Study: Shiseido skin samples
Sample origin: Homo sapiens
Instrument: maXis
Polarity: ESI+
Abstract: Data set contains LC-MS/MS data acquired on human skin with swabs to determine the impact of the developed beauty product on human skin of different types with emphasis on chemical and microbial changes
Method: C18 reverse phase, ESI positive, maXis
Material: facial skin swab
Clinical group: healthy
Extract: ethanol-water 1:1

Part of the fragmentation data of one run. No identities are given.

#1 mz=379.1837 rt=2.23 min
+++ >25%: 199.131, 318.226, 319.229 | ++ 5-25%: 185.086, 261.033, 296.040, 296.994, 298.681, 318.333, 321.057, 354.879, 360.201, 363.108, 376.908, 377.133, 377.171 | + <5%: 318.176

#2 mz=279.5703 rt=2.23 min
+++ >25%: 184.068, 185.080, 185.908, 189.006, 211.033, 223.096, 232.059, 237.024, 240.935, 258.990, 259.064, 261.032, 267.952, 268.068, 271.046, 277.073 | ++ 5-25%: 186.083, 265.034

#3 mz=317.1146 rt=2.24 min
+++ >25%: 178.061, 185.079, 194.054, 197.079, 209.079, 227.094, 235.088, 281.101 | ++ 5-25%: 128.122, 145.064, 166.031, 167.068, 182.059, 209.112, 210.111, 256.119, 272.005, 281.181

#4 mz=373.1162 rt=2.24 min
+++ >25%: 185.081, 243.186, 291.039, 357.175, 357.208, 358.229, 358.329 | ++ 5-25%: 237.733, 257.024, 333.738, 334.907, 354.932, 357.416, 371.138

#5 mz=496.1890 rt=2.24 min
+++ >25%: 185.084, 227.088, 317.123 | ++ 5-25%: 87.042, 115.038, 186.082, 263.086, 281.103, 287.944, 291.042, 295.092, 299.145, 325.392, 362.287, 378.094, 381.467, 441.872, 442.951

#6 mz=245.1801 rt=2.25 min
+++ >25%: 86.094, 181.052, 197.063, 217.929, 223.077, 227.082, 238.047 | ++ 5-25%: 131.970

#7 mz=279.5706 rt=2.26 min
+++ >25%: 185.080, 259.062, 268.068, 277.078 | ++ 5-25%: 98.973, 131.004, 149.012, 158.996, 166.996, 195.021, 200.047, 200.912, 203.024, 223.052, 232.006, 232.057, 241.933, 249.121

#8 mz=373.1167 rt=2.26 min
+++ >25%: 133.082, 223.021, 223.057, 313.161, 332.947, 346.946, 369.076, 371.116

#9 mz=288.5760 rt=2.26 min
+++ >25%: 112.987, 156.072, 185.080, 259.063, 268.071, 277.077 | ++ 5-25%: 98.974, 157.093, 195.019, 195.066, 204.207, 215.089, 248.945, 257.026, 268.006, 268.254, 270.102 | + <5%: 271.769

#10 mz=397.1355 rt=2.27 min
+++ >25%: 187.145, 235.081, 236.085, 274.896, 279.070, 283.113, 289.110, 290.114, 302.859, 314.951, 318.032, 319.166, 322.908, 355.077, 379.011, 393.970, 395.163 | ++ 5-25%: 345.130

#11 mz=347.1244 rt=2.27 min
+++ >25%: 185.079 | ++ 5-25%: 109.024, 126.062, 153.052, 154.060, 173.016, 186.080, 211.078, 223.112, 246.142, 247.005, 257.149, 266.106, 275.111, 283.055, 314.096, 331.216, 340.910

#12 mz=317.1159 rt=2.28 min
+++ >25%: 182.057, 194.059, 197.082, 209.081, 227.088, 281.102 | ++ 5-25%: 145.948, 167.066, 181.086, 183.068, 184.044, 186.085, 198.085, 204.078, 220.078, 232.076, 239.092, 251.100

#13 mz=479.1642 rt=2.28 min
+++ >25%: 178.061, 182.061, 185.084, 194.055, 197.080, 209.079, 227.092, 263.088, 281.102, 311.110 | ++ 5-25%: 195.065, 210.083, 219.104, 251.081, 264.094, 299.109, 317.122, 317.138

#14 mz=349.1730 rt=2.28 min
+++ >25%: 185.078, 186.082 | ++ 5-25%: 125.060, 153.059, 154.061, 171.109, 198.078, 202.071, 208.902, 224.882, 237.077, 248.156, 249.041, 251.108, 253.089, 265.134, 312.130, 317.064

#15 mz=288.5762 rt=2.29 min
+++ >25%: 185.079, 268.069, 277.075 | ++ 5-25%: 86.095, 130.082, 167.022, 193.042, 194.949, 203.024, 216.972, 223.052, 225.972, 232.063, 241.071, 259.068, 265.001, 266.007, 287.040

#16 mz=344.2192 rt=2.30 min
+++ >25%: 133.085, 327.201 | ++ 5-25%: 131.065, 169.099, 177.112, 197.092, 211.073, 214.117, 229.118, 239.151, 293.119, 295.082, 297.126, 328.203, 335.661 | + <5%: 246.137, 284.186, 327.166

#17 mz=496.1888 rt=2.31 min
+++ >25%: 185.080, 329.137, 364.895 | ++ 5-25%: 128.072, 133.050, 170.058, 209.079, 235.167, 236.939, 281.101, 311.120, 313.199, 383.076, 389.934, 398.028, 453.137, 466.015, 484.797

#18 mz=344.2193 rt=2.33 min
+++ >25%: 133.083, 327.201, 328.203 | ++ 5-25%: 89.062, 116.966, 167.078, 186.121, 187.142, 201.116, 247.140, 253.086, 272.099, 283.169, 344.224 | + <5%: 131.071, 159.927, 187.108, 212.087

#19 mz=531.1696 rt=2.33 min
+++ >25%: 123.042, 133.970, 223.897, 250.089, 276.959, 293.082, 300.176, 301.105, 346.278, 412.503, 438.826, 452.938, 460.835, 469.074, 486.847, 500.978, 508.501, 515.222

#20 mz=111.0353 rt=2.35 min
+++ >25%: 79.015, 87.003, 88.023, 99.014, 100.043

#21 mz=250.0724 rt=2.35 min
+++ >25%: 158.974, 170.990, 184.168, 189.004, 191.938, 207.977, 228.971, 230.916, 234.076 | ++ 5-25%: 219.015

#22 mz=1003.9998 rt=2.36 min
+++ >25%: 943.998 | ++ 5-25%: 176.057, 297.143, 342.905, 409.177, 422.976, 477.871, 483.179, 530.810, 616.228, 675.796, 716.031, 718.785, 720.766, 791.803, 796.083, 798.157, 944.982

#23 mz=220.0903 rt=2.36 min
+++ >25%: 220.092 | ++ 5-25%: 149.097, 158.997, 167.065, 177.005, 178.967, 198.084, 201.014 | + <5%: 144.896

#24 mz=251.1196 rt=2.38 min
+++ >25%: 180.920, 184.035, 216.940, 234.947 | ++ 5-25%: 76.048, 84.959, 127.042, 182.105, 191.025, 193.035, 198.961, 205.906, 206.977, 225.908, 229.120, 232.926, 249.144 | + <5%: 233.979

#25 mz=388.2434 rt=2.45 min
+++ >25%: 371.225 | ++ 5-25%: 89.058, 133.087, 149.084, 177.111, 207.138, 283.149, 284.178, 357.807, 371.189, 371.302, 372.232 | + <5%: 151.094, 161.128, 180.042, 223.064, 351.868, 373.231

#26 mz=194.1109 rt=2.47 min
+++ >25%: 100.991, 138.062, 158.966, 168.026, 174.090, 174.969, 176.113, 176.976, 177.004, 183.017, 194.112 | ++ 5-25%: 149.009, 188.972

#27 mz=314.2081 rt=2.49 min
+++ >25%: 297.191 | ++ 5-25%: 103.077, 133.080, 149.057, 177.076, 181.051, 183.076, 230.899, 235.135, 248.048, 253.163, 279.116, 281.237, 290.895, 294.920, 295.969, 297.272, 298.185

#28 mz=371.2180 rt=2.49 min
+++ >25%: 133.086, 355.218, 369.126 | ++ 5-25%: 107.072, 173.930, 181.079, 267.116, 280.108, 282.836, 283.171, 291.108, 308.907, 317.128, 335.987, 336.970, 354.913, 369.191, 369.355

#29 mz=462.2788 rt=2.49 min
+++ >25%: 445.263 | ++ 5-25%: 89.058, 133.085, 163.097, 175.097, 176.022, 297.122, 307.125, 317.131, 317.147, 332.867, 333.864, 337.117, 371.154, 381.159, 427.728, 428.859, 447.267

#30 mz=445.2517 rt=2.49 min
+++ >25%: 89.059, 145.082, 151.100, 175.041, 177.112, 177.169, 195.122, 196.127, 211.144, 251.144, 257.101, 293.139, 350.925, 351.875, 359.071, 377.079, 388.907, 415.216

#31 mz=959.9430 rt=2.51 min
+++ >25%: 389.938, 477.257, 513.184, 517.176, 639.630, 677.264, 696.037, 714.703, 749.585, 779.532, 812.283, 823.306, 862.917, 886.069, 957.987 | ++ 5-25%: 557.133, 817.024, 825.954

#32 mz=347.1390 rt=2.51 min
+++ >25%: 85.028, 132.102, 139.052, 181.051, 184.044, 185.093, 211.072, 253.087, 259.077, 284.036, 291.178, 300.017, 305.119, 315.077, 322.346, 345.195 | ++ 5-25%: 165.068, 342.894

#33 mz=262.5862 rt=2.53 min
+++ >25%: 251.085 | ++ 5-25%: 95.093, 123.043, 131.001, 131.037, 146.046, 158.110, 158.993, 175.150, 176.050, 177.004, 187.062, 197.064, 207.025, 211.105, 218.067, 227.075, 260.081

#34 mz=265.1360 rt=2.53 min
+++ >25%: 109.064, 111.044, 115.073, 149.092, 155.102, 173.090, 183.111, 184.086, 187.107, 205.112, 211.102, 219.113, 221.112, 227.122, 255.213 | ++ 5-25%: 105.065

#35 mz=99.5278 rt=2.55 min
+++ >25%: 80.989, 88.019, 97.030

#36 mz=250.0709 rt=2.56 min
+++ >25%: 87.042, 97.026, 98.975, 107.046, 158.995, 184.063, 189.002, 193.061, 194.050, 195.052, 201.006, 202.077, 217.045, 219.016, 221.040, 231.021, 237.026, 239.057

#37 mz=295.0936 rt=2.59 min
+++ >25%: 97.023, 99.043, 115.037, 133.051, 149.031, 178.014, 208.028, 213.085, 222.965, 229.069, 250.041, 250.075, 251.080, 274.048, 278.088 | ++ 5-25%: 87.069, 127.044, 277.121

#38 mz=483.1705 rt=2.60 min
+++ >25%: 137.058, 185.044, 240.038, 245.114, 251.068, 285.098, 285.119, 293.864, 297.114, 315.122, 330.033, 339.069, 347.180, 387.728, 414.169, 480.179 | ++ 5-25%: 271.044, 424.150

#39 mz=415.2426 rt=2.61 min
+++ >25%: 89.057, 133.085, 133.112, 178.118, 205.021, 209.036, 216.124, 239.144, 253.117, 271.994, 324.877, 332.854, 335.302, 344.967, 345.179, 362.182, 372.900, 388.261

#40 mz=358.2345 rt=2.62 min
+++ >25%: 103.075, 341.216 | ++ 5-25%: 89.057, 133.088, 147.105, 177.111, 217.891, 221.133, 299.144, 320.108, 321.952, 340.911, 342.223 | + <5%: 163.075, 267.112, 301.061, 303.812, 311.209

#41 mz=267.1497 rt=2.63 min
+++ >25%: 101.121, 166.988, 177.003, 197.083, 204.919, 206.038, 207.098, 212.926, 219.140, 232.928, 244.960, 246.096, 248.018, 249.114, 249.143, 249.162, 265.125 | ++ 5-25%: 221.150

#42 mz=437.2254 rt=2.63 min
+++ >25%: 207.052, 239.124, 259.159, 263.980, 266.167, 296.126, 309.004, 313.053, 325.201, 337.190, 359.376, 372.418, 394.202, 419.469, 420.227, 434.895, 435.186, 435.241

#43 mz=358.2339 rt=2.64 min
+++ >25%: 341.218 | ++ 5-25%: 89.058, 103.076, 133.085, 147.100, 177.112, 235.154, 342.221, 343.219 | + <5%: 178.114, 189.092, 193.084, 251.061, 262.912, 341.162, 341.342, 342.258, 348.895

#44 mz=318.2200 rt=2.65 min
+++ >25%: 199.133 | ++ 5-25%: 109.100, 188.980, 201.148, 203.976, 213.040, 217.019, 235.070, 243.026, 268.109, 270.087, 278.036, 280.141, 293.096, 298.146, 298.942, 299.122, 310.256

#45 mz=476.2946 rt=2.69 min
+++ >25%: 459.280, 460.286 | ++ 5-25%: 89.059, 133.085, 177.111 | + <5%: 90.064, 177.145, 181.053, 221.136, 239.141, 241.028, 249.118, 260.115, 283.169, 327.200, 353.238, 461.275, 474.230

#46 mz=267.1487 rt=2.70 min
+++ >25%: 249.109 | ++ 5-25%: 157.068, 158.067, 174.070, 189.051, 199.059, 200.079, 204.077, 211.075, 212.077, 221.150, 229.949, 232.092, 237.105, 246.091, 248.939, 249.149, 250.122

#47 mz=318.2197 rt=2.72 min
+++ >25%: 199.133 | ++ 5-25%: 150.059, 174.087, 181.055, 193.125, 200.137, 203.078, 213.121, 215.088, 233.042, 249.114, 259.042, 264.991, 272.125, 278.925, 299.126, 301.070, 308.123

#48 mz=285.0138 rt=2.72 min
+++ >25%: 92.047, 108.044, 156.011 | ++ 5-25%: 141.059, 156.053, 157.012, 164.992, 183.050, 195.105, 214.016, 227.137, 232.913, 266.101, 267.031, 282.817 | + <5%: 95.082, 233.077, 283.160

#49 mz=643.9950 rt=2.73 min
+++ >25%: 98.027, 167.025, 241.082, 241.121, 249.114, 267.120, 315.046, 376.690, 417.969, 423.119, 447.129, 474.439, 476.124, 482.105, 495.180, 499.254, 547.977, 549.707

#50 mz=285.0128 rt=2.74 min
+++ >25%: 156.011 | ++ 5-25%: 92.050, 108.042, 156.044, 164.117, 215.054, 260.069, 283.152 | + <5%: 110.058, 130.051, 147.079, 158.014, 199.060, 215.083, 219.042, 261.049, 269.147, 283.112

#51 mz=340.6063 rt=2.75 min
+++ >25%: 181.048, 187.082, 231.104, 249.117, 253.048, 319.139, 320.103, 329.104 | ++ 5-25%: 127.036, 157.064, 205.078, 207.054, 216.070, 221.083, 249.084, 275.048, 305.935, 307.107

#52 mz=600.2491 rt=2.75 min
+++ >25%: 249.114, 267.120 | ++ 5-25%: 203.074, 231.101, 250.117, 262.088, 279.129, 289.093, 297.162, 310.069, 408.060, 435.182, 453.708, 462.148, 472.507, 477.160, 526.496, 565.783

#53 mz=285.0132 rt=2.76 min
+++ >25%: 108.047, 156.012 | ++ 5-25%: 95.048, 102.064, 109.050, 157.012, 184.084, 218.813, 223.096, 236.082, 244.996, 266.083, 267.156, 268.270, 277.032, 281.911, 282.930, 283.149

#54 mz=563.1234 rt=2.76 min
+++ >25%: 365.083, 544.301, 545.596, 561.163 | ++ 5-25%: 95.050, 134.090, 183.059, 232.853, 281.144, 305.091, 318.989, 332.398, 349.092, 370.106, 386.101, 509.530, 524.670, 543.291

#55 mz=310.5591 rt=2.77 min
+++ >25%: 181.048 | ++ 5-25%: 151.031, 161.066, 174.969, 187.067, 189.112, 203.057, 222.939, 237.023, 256.019, 261.999, 266.085, 275.136, 283.076, 299.061, 307.078, 308.071, 308.995

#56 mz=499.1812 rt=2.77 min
+++ >25%: 139.038, 140.067, 152.050, 153.019, 173.152, 185.080, 256.970, 283.110, 283.150, 313.100, 342.147, 347.048, 360.872, 390.071, 410.472, 425.218, 445.842, 451.999

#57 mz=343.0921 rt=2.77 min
+++ >25%: 99.042, 137.064, 161.133, 181.047, 189.126, 199.063, 213.163, 319.136 | ++ 5-25%: 97.028, 147.067, 251.128, 298.932, 302.215, 309.182, 314.103, 325.097, 341.142, 341.266

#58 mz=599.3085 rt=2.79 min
+++ >25%: 124.052, 167.065, 185.157, 205.044, 233.079, 273.168, 390.015, 435.173, 470.988, 513.150, 522.987, 529.018, 530.398, 543.982, 552.950, 553.954, 555.546, 559.367

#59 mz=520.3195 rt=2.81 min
+++ >25%: 503.308 | ++ 5-25%: 133.087, 178.116, 252.109, 333.148, 343.096, 447.825, 452.479, 474.493, 480.488, 498.496, 498.672, 499.502, 504.306, 507.499 | + <5%: 104.043, 175.101, 352.320

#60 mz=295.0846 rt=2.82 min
+++ >25%: 85.026, 99.075, 169.049, 174.985, 176.086, 181.050, 188.114, 192.047, 231.072, 237.087, 241.070, 245.067, 248.073, 251.992, 255.108, 273.105, 279.171, 282.077
